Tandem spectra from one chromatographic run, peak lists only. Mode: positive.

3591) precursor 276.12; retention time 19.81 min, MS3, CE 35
peak_mz,Relative
132.0109,8
144.0242,2
220.0432,3
230.2224,21
248.1390,34
258.1445,100

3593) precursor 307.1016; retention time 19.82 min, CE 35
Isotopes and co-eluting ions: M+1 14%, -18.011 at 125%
peak_mz,Relative
126.8494,8
145.0144,19
162.9067,11
174.9814,3
198.8886,7
207.1464,5
216.9734,5
225.0009,6
229.0850,7
241.0358,10
243.0263,9
247.0945,4
253.1374,8
258.7303,5
261.1764,10
271.0075,38
278.9905,7
288.9176,100

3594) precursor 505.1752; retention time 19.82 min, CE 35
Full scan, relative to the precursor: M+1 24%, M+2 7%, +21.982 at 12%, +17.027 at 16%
peak_mz,Relative
276.0177,8
277.1664,15
307.0892,5
324.3290,9
325.2026,6
342.1806,15
344.2097,7
349.3633,4
379.1071,5
387.0632,4
405.6920,4
451.1846,8
468.2104,4
469.2540,20
486.2315,100
487.2589,81
488.1508,6
489.3262,8

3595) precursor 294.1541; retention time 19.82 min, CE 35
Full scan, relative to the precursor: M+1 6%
peak_mz,Relative
276.2024,100

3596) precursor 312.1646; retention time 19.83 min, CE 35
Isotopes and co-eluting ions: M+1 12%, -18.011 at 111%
peak_mz,Relative
189.9558,56
196.0298,30
200.9471,29
211.1241,29
216.1247,17
240.0602,45
248.0771,78
249.9359,18
265.0918,19
266.0576,82
266.9672,20
268.1573,48
281.9336,17
284.2424,44
294.3120,100
295.3066,28

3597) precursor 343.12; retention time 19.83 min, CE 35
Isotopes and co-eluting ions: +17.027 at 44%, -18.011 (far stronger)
peak_mz,Relative
126.9815,4
162.9085,6
180.9662,7
186.9608,4
198.9761,17
210.9246,4
217.0020,4
229.1244,5
253.3045,7
259.1981,21
265.0508,6
271.0205,18
289.1387,33
290.0501,20
306.9887,25
323.1624,4
325.1217,100
326.0192,33

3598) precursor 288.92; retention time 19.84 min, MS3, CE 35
peak_mz,Relative
116.6279,6
127.0872,29
135.1888,10
144.7172,13
145.3537,16
151.1334,7
156.9422,18
180.9740,7
207.2983,6
211.1077,11
224.9194,7
229.0298,32
240.8408,34
243.2210,10
244.5251,12
253.0780,46
260.8378,15
271.0923,100

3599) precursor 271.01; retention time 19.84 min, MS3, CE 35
peak_mz,Relative
126.9026,75
152.7612,38
165.0747,28
174.9521,55
180.9457,100
182.7155,26
189.1839,46
206.9284,27
209.1894,15
210.8367,28
224.0207,20
224.8050,33
226.3627,24
227.0482,50
241.0567,32
253.0952,15

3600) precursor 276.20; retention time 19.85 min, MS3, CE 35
peak_mz,Relative
86.0699,2
132.0619,8
143.9677,2
230.2424,25
248.1516,31
258.1270,100

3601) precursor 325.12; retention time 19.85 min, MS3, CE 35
peak_mz,Relative
147.0065,4
162.9935,18
199.2030,10
208.0977,6
227.1133,9
229.2267,5
241.1086,13
251.2562,7
253.1673,22
259.1869,29
265.2876,8
271.1556,55
276.4549,18
277.2433,40
289.0227,90
294.7917,6
297.0178,5
307.1410,100

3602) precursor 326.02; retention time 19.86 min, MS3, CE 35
peak_mz,Relative
145.0476,21
271.6754,100
272.3678,22
289.9003,16

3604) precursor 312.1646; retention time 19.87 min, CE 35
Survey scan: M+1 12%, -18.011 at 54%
peak_mz,Relative
115.9036,6
138.1100,12
163.8914,7
168.2045,4
206.1228,6
219.0344,3
221.1765,38
235.2133,11
240.0604,7
246.2644,28
248.3065,14
250.1350,13
252.2422,29
276.0732,24
284.2222,5
292.9623,3
294.2234,100
302.8402,65

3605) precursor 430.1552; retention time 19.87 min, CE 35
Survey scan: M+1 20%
peak_mz,Relative
298.1638,100

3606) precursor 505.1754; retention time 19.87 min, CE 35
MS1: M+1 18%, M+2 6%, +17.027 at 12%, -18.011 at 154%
peak_mz,Relative
276.1974,13
277.1182,13
294.2560,5
307.2391,6
313.0184,5
324.3885,16
325.1594,12
343.1752,5
432.2062,7
442.7586,7
447.4792,4
468.3969,16
469.1844,9
477.8116,4
486.2065,70
487.2170,100
493.8102,8
496.2003,5

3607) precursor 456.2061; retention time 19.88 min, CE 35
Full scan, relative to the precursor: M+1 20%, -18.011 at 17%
peak_mz,Relative
132.0215,88
218.1537,3
276.2195,4
288.7511,9
292.1242,2
294.2912,3
356.3625,4
395.9567,2
402.0727,8
411.3753,4
419.3439,3
420.3662,12
429.4761,5
437.4888,14
438.3039,100

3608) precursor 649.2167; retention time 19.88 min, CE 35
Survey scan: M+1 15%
peak_mz,Relative
199.1808,6
223.0084,17
278.9673,32
288.9772,51
325.1620,47
487.0003,20
542.9915,26
613.2708,25
622.0417,16
630.4665,100
631.1730,10

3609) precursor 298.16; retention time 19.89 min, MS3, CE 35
peak_mz,Relative
136.0255,78
178.0433,13
202.1429,8
208.0699,8
232.0926,4
244.1288,4
262.1490,37
280.1356,100

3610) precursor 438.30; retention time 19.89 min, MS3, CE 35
peak_mz,Relative
230.1646,4
247.8993,3
258.2688,20
276.0432,69
308.3687,4
354.3619,3
372.2379,21
378.2682,2
402.3256,19
405.3694,7
410.2143,13
420.1066,100

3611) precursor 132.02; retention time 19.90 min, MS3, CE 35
peak_mz,Relative
85.9585,100

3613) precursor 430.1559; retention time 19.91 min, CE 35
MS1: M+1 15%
peak_mz,Relative
298.1346,100

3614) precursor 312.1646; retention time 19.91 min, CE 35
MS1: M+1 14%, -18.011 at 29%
peak_mz,Relative
108.0868,11
108.9306,8
165.9817,19
167.9402,12
198.1237,4
202.2565,5
225.9856,9
240.1387,5
252.2547,7
266.0540,20
268.0358,9
270.8669,14
282.2703,13
282.9904,14
284.2148,61
284.9731,5
294.2867,100
302.7518,37

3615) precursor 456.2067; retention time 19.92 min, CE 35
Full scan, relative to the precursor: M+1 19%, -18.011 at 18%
peak_mz,Relative
132.0205,100
226.1187,2
270.9809,2
275.2942,2
276.2082,6
288.9396,5
306.9343,4
325.0781,19
372.2232,5
419.4558,6
420.1931,12
438.1147,95
439.1420,2
444.4727,3

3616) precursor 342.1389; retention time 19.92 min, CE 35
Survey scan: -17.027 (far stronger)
peak_mz,Relative
180.9923,8
199.1893,11
217.0647,11
253.2503,6
258.9751,31
271.0122,30
276.8489,7
283.0070,5
288.8967,35
289.8828,18
295.2020,7
299.2279,5
301.2844,10
306.9300,32
315.0351,7
324.2181,30
325.0726,100
326.0643,25

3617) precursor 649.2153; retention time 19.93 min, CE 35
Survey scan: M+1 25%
peak_mz,Relative
289.0670,44
291.0263,23
324.3917,21
325.0507,87
455.2281,16
469.3878,18
486.7670,22
487.4214,28
499.5463,23
520.1876,15
534.1771,16
595.5249,27
611.9946,22
613.0252,17
615.1572,36
630.2670,52
631.2541,100
631.9003,26

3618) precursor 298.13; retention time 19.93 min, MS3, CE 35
peak_mz,Relative
135.9456,73
178.0298,13
202.1359,8
208.0478,10
232.0959,3
262.1897,30
280.1569,100

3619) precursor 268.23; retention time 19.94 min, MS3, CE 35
peak_mz,Relative
136.0424,100
250.3307,19

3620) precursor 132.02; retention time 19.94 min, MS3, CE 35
peak_mz,Relative
85.9929,100
89.5104,7

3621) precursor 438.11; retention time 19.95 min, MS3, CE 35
peak_mz,Relative
210.3793,9
218.0139,9
257.8972,14
274.8826,17
276.1872,37
294.2930,7
360.2935,5
372.3867,10
377.4102,4
379.0789,3
390.1618,5
394.4435,12
402.4312,26
410.1450,6
420.2778,100

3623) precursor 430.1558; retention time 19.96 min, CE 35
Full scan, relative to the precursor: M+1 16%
peak_mz,Relative
298.1326,100

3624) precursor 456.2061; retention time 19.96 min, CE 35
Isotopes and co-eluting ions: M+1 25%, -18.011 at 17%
peak_mz,Relative
131.9878,100
259.2562,3
275.9975,11
289.1286,8
292.3476,2
294.0292,5
307.1038,2
324.9313,18
362.0698,4
366.0509,4
410.1172,6
419.6671,5
420.4560,4
429.3131,4
437.6692,10
438.3872,54

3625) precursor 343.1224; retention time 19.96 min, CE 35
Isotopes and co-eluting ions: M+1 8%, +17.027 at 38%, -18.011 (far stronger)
peak_mz,Relative
180.9796,5
192.9072,6
198.9728,19
217.0461,9
228.7918,6
241.1173,4
253.0665,12
258.9552,27
271.0285,24
271.9719,3
277.0252,7
288.9473,46
289.9559,21
306.9507,32
307.9731,4
325.1248,100
326.0572,32
333.8854,6

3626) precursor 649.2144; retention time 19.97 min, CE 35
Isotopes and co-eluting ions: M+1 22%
peak_mz,Relative
222.9691,9
253.0020,17
306.9564,4
325.0900,25
468.9346,15
538.1137,28
559.2982,56
566.3917,16
595.3781,21
631.1281,100

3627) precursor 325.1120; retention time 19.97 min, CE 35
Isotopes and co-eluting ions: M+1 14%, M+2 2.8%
peak_mz,Relative
127.0060,4
144.8206,4
163.9282,4
164.9570,7
183.1141,5
225.0684,4
250.9459,6
252.9346,3
254.2426,3
255.0390,5
258.9443,3
260.7272,9
271.0662,6
273.1041,16
281.0423,4
288.8487,22
290.8638,100
309.0434,46

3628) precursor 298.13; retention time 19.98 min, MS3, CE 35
peak_mz,Relative
135.9544,69
177.9947,10
202.0748,7
208.0311,5
232.0616,3
244.1469,3
262.2016,35
280.1102,100

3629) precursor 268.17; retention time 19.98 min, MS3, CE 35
peak_mz,Relative
135.9992,100

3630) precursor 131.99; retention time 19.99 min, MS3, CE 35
peak_mz,Relative
86.0388,100

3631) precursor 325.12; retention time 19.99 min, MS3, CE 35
peak_mz,Relative
108.0225,19
124.7338,8
181.1177,19
201.1064,19
217.2793,19
223.2334,11
240.9468,12
258.9569,7
261.1513,7
269.0445,10
270.8883,33
277.0760,100
307.4667,52

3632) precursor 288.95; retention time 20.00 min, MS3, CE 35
peak_mz,Relative
181.0969,79
211.1336,85
235.4568,100
271.2532,74

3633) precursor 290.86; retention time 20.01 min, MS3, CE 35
peak_mz,Relative
91.2057,52
213.1477,32
243.1537,98
252.8533,63
261.1015,54
273.2635,100

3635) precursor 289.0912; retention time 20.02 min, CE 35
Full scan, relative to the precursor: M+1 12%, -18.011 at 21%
peak_mz,Relative
108.9527,4
126.9634,49
144.9711,15
162.9598,8
169.0958,3
199.0909,10
205.1112,3
211.0747,8
223.1719,10
225.0932,7
235.0496,4
241.0341,7
243.1321,8
252.9977,37
259.0721,3
261.1331,7
270.9966,100
280.0223,5

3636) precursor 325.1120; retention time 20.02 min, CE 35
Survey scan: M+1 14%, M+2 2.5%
peak_mz,Relative
146.8668,7
162.9598,10
164.9088,12
183.1359,8
203.0338,7
215.1461,6
218.9252,6
249.1045,8
250.9188,12
255.2363,7
258.9825,7
267.0779,6
269.0606,7
271.0303,7
272.9090,43
288.9508,31
291.1167,100
309.1063,55

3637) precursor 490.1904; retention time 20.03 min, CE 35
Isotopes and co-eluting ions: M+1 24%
peak_mz,Relative
310.1238,12
454.1930,4
472.2215,100

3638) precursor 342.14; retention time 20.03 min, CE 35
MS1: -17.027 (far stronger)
peak_mz,Relative
144.9730,5
162.9088,8
180.1612,8
232.0937,2
244.1316,5
258.7108,9
265.1660,2
271.0402,7
288.8480,54
296.1440,2
306.3322,5
307.0099,5
324.3350,100
325.1516,53

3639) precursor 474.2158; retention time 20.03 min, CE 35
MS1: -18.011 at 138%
peak_mz,Relative
163.0273,2
243.2482,4
257.2545,3
289.0528,6
294.0644,12
311.1923,5
311.9543,23
325.1105,5
343.0218,12
362.3586,3
384.2607,5
420.1492,3
430.4657,4
438.3746,7
439.3571,3
447.0071,5
456.1113,100
457.2959,10

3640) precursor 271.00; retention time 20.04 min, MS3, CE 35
peak_mz,Relative
94.8825,8
108.9189,7
126.9124,28
139.1156,15
141.2639,9
144.9019,16
157.1697,12
172.9070,16
187.4771,35
193.1866,12
201.0996,10
205.1115,9
206.9794,11
208.9515,8
211.0141,8
223.2752,21
235.1339,8
253.1469,100

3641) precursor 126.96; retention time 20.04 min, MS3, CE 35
peak_mz,Relative
98.8094,100

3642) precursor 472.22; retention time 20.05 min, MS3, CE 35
peak_mz,Relative
166.0458,3
264.1502,2
292.2053,13
310.1620,100
454.2080,12

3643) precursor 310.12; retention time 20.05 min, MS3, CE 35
peak_mz,Relative
119.9084,7
151.6469,2
166.1756,9
178.0498,9
215.9460,4
264.1406,24
274.1104,3
282.1619,13
292.2320,100

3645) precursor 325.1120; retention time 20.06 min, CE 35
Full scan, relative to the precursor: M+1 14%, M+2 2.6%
peak_mz,Relative
126.9459,3
144.9350,7
162.8371,14
216.8807,3
240.9521,2
247.0109,4
252.9973,8
258.8583,17
271.0351,25
288.1402,12
288.8810,100
307.1143,12

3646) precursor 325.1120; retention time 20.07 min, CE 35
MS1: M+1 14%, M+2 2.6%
peak_mz,Relative
127.9814,3
145.9788,2
162.8422,10
163.8961,5
223.9808,2
225.8038,2
241.9795,2
248.0815,3
254.0386,5
258.7905,4
259.8251,16
269.1312,2
271.9825,30
289.0853,11
289.9565,100
307.9701,19

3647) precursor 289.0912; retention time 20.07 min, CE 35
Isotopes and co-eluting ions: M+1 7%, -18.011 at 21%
peak_mz,Relative
126.9626,43
144.9827,8
162.8572,8
169.0449,5
181.0772,8
192.9567,5
199.1022,9
211.1348,12
223.0576,13
225.0691,7
229.0513,6
235.0612,7
240.8746,9
243.0479,9
252.9961,25
260.9263,4
271.0019,100
280.1165,6

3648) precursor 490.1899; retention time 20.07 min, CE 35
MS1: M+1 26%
peak_mz,Relative
166.0622,2
310.1344,11
454.2647,4
472.2025,100

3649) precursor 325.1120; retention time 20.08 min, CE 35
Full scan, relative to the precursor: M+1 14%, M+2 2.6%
peak_mz,Relative
127.0168,3
146.8483,4
162.9137,6
165.0421,7
215.0240,5
224.8500,5
243.0818,4
245.1754,6
250.8676,5
253.0940,3
254.9495,6
260.1170,6
260.9387,4
267.1432,3
272.9496,23
289.0086,11
290.7980,100
309.1462,36

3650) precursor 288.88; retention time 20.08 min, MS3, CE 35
peak_mz,Relative
98.9917,8
116.9205,5
126.9179,15
133.0369,11
135.1803,12
144.9799,10
189.2094,12
198.9157,5
202.9959,5
219.2827,13
222.9992,32
229.0476,27
234.9203,10
241.0873,6
242.9743,17
253.0126,100
260.7835,11
271.0454,90

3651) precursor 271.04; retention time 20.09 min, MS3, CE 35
peak_mz,Relative
98.7454,9
126.9093,20
129.0145,14
136.9532,14
144.6551,27
162.8280,8
165.0843,18
168.6111,22
191.1212,8
193.0335,56
207.2196,9
213.1060,12
223.1425,16
225.0523,10
235.0698,37
241.0546,93
252.4475,7
253.0920,100

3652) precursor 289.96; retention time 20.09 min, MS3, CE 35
peak_mz,Relative
109.0034,26
127.0012,6
128.1243,7
140.0450,8
146.0529,35
163.0320,10
170.1746,15
178.1366,14
181.9170,20
206.2997,12
212.2256,36
216.0845,17
229.4181,21
230.1978,60
242.5912,19
243.9496,7
254.1105,37
272.2172,100

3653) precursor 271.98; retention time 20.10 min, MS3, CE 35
peak_mz,Relative
96.8861,35
97.7101,20
100.0019,17
127.9503,70
144.9344,58
168.0862,20
179.7820,9
180.6695,81
181.7884,13
194.0042,32
195.1895,51
206.3902,7
208.0906,22
213.9150,19
236.0328,25
241.1287,14
242.0289,100
254.1619,33

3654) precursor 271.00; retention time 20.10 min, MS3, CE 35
peak_mz,Relative
84.9121,11
114.9826,8
126.8209,49
155.1654,16
162.9868,8
165.1099,9
179.1478,11
193.0342,16
207.0255,15
210.9603,32
216.9461,15
223.1590,21
224.8877,10
227.0535,9
235.0275,11
241.1386,10
243.1594,12
253.0970,100

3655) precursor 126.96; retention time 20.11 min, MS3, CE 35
peak_mz,Relative
98.9204,100
109.0552,70

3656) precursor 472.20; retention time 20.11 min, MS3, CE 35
peak_mz,Relative
166.0594,5
264.2478,3
292.1682,15
310.2345,100
454.2965,16

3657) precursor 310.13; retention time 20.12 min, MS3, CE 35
peak_mz,Relative
119.9638,9
130.0644,2
131.8852,8
166.2073,20
178.0492,16
204.0120,6
264.1874,16
274.0410,2
282.1174,35
292.1977,100

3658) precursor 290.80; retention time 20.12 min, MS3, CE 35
peak_mz,Relative
175.0010,75
233.1278,44
247.3296,44
249.1137,67
253.1957,74
255.1434,100

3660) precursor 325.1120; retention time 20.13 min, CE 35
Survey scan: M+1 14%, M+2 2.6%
peak_mz,Relative
126.9301,3
144.9303,6
162.8910,12
216.8730,3
223.0427,3
240.9225,2
247.0087,3
253.0204,7
258.1398,3
258.9585,13
268.1585,3
270.9943,25
288.7962,100
306.9328,13

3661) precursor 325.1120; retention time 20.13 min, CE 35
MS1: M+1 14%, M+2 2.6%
peak_mz,Relative
145.9312,4
162.9037,4
163.9715,7
217.8485,2
230.0515,2
248.1860,2
253.9441,10
260.0359,5
269.2240,3
272.1637,20
289.7726,100
308.0482,18

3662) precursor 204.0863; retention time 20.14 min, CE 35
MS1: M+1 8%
peak_mz,Relative
83.9060,3
95.9173,15
113.9756,53
125.9548,27
126.8855,3
138.0262,26
144.0307,13
144.9506,4
150.0053,8
155.9497,18
167.9241,100
186.0236,40

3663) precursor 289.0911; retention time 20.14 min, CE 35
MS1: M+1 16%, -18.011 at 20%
peak_mz,Relative
108.8717,7
126.9954,28
144.8591,7
162.9443,6
168.9753,6
198.9883,8
205.0598,5
211.0299,15
223.0598,17
224.9568,7
229.0939,5
235.0593,10
241.0444,5
242.9801,11
253.1230,35
260.8906,7
270.9885,100
280.0993,6

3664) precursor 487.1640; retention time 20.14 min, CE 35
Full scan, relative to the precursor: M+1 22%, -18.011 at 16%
peak_mz,Relative
162.9841,5
271.2017,9
287.3597,2
288.8401,24
295.8527,3
325.0832,100
351.4052,6
361.0947,4
383.8581,3
388.2327,4
408.4687,4
420.8943,3
433.8300,3
451.1371,8
468.5230,17
469.3164,9

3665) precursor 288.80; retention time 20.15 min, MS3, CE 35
peak_mz,Relative
116.9584,18
122.9184,14
126.8466,44
144.9278,21
162.6118,12
189.0851,13
192.9827,15
195.0642,8
203.1985,22
223.1780,16
225.0400,19
229.1254,18
235.0628,19
240.9541,12
243.0103,24
253.0667,100
260.7790,16
270.9578,62

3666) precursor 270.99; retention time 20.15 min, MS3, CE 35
peak_mz,Relative
99.0047,6
109.0058,6
126.9693,15
140.7791,12
144.9334,14
152.9392,4
163.1465,5
165.3057,8
169.2300,4
175.1633,7
180.8761,11
183.0461,4
193.0436,32
205.0717,6
216.9513,6
234.9521,34
241.1352,44
253.0984,100

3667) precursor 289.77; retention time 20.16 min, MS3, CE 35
peak_mz,Relative
99.0054,33
127.8412,98
144.7256,20
162.8598,27
170.4739,23
177.2846,25
199.6333,49
208.2150,26
230.0183,64
243.6526,100
253.8023,31
272.1073,100
273.4678,18

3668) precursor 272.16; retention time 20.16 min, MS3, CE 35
peak_mz,Relative
96.9588,31
124.0125,8
137.0475,37
139.9693,8
144.8884,22
152.1020,14
161.8520,42
194.2284,10
235.9771,64
242.0543,42
244.1283,39
254.0296,100

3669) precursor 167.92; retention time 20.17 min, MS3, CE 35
peak_mz,Relative
98.0876,5
109.9489,100
122.0380,3
124.0024,4
126.0210,86
126.9478,13
137.9141,25
149.9741,67

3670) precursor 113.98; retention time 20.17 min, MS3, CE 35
peak_mz,Relative
95.9505,100

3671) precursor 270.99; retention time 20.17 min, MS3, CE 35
peak_mz,Relative
126.7965,50
131.0954,12
143.0039,26
150.8846,29
152.9489,9
163.1436,10
166.6569,22
167.2582,24
169.1495,14
193.0409,15
207.1656,16
215.7795,10
223.0929,29
225.1184,36
227.2452,12
235.0387,19
243.1581,32
253.0607,100

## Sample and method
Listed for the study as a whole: food metagenome, blank sample
Instrument: LTQ-FT (Thermo Fisher Scientific)
Sample: food: Honey; organism: food metagenome
Dataset: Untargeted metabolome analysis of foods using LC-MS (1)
